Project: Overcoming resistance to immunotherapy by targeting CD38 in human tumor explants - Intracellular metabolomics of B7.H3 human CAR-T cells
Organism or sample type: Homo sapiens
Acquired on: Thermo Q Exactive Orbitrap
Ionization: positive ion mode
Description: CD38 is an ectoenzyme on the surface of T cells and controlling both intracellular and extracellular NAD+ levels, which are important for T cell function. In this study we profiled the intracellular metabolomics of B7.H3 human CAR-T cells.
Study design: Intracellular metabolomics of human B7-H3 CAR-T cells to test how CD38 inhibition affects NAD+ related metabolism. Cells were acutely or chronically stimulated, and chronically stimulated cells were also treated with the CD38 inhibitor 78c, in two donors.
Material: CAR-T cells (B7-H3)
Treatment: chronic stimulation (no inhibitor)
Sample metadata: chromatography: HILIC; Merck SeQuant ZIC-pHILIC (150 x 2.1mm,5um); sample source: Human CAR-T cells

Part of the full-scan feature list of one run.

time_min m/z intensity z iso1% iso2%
10.54 216.098 4.5e5 - - -
10.54 332.045 3.9e5 - - -
10.54 309.095 3.0e5 - - -
10.54 266.087 2.2e5 - - -
10.54 313.176 2.2e5 - - -
10.56 174.040 4.6e5 - - -
10.56 263.013 3.6e5 - - -
10.56 235.093 2.9e5 - - -
10.56 218.066 2.8e5 - - -
10.58 172.108 1.3e6 - - -
10.58 248.042 8.9e5 - - -
10.58 282.072 2.7e5 - - -
10.58 250.045 2.4e5 - - -
10.60 271.027 1.6e6 - - -
10.60 251.041 1.5e6 - - -
10.60 164.056 3.4e5 - - -
10.60 231.011 3.0e5 - - -
10.62 127.050 8.4e5 - - -
10.62 291.082 6.7e5 1 13 -
10.62 337.088 6.2e5 - - -
10.62 142.027 6.1e5 - - -
10.62 166.098 3.7e5 - - -
10.62 287.001 3.0e5 - - -
10.62 268.103 2.6e5 - - -
10.62 365.069 2.3e5 - - -
10.64 446.095 5.1e5 - - -
10.64 171.040 3.2e5 - - -
10.64 244.045 2.9e5 - - -
10.64 164.009 2.4e5 - - -
10.64 473.033 2.0e5 - - -
10.68 201.051 4.0e5 - - -
10.70 472.167 1.2e6 1 19 -
10.70 198.088 2.8e5 - - -
10.70 171.149 2.6e5 - - -
10.70 186.160 2.3e5 - - -
10.70 338.077 2.3e5 - - -
10.72 294.130 2.2e5 - - -
10.74 247.140 8.7e5 1 10 -
10.78 260.197 1.5e6 1 12 -
10.78 146.045 5.5e5 - - -
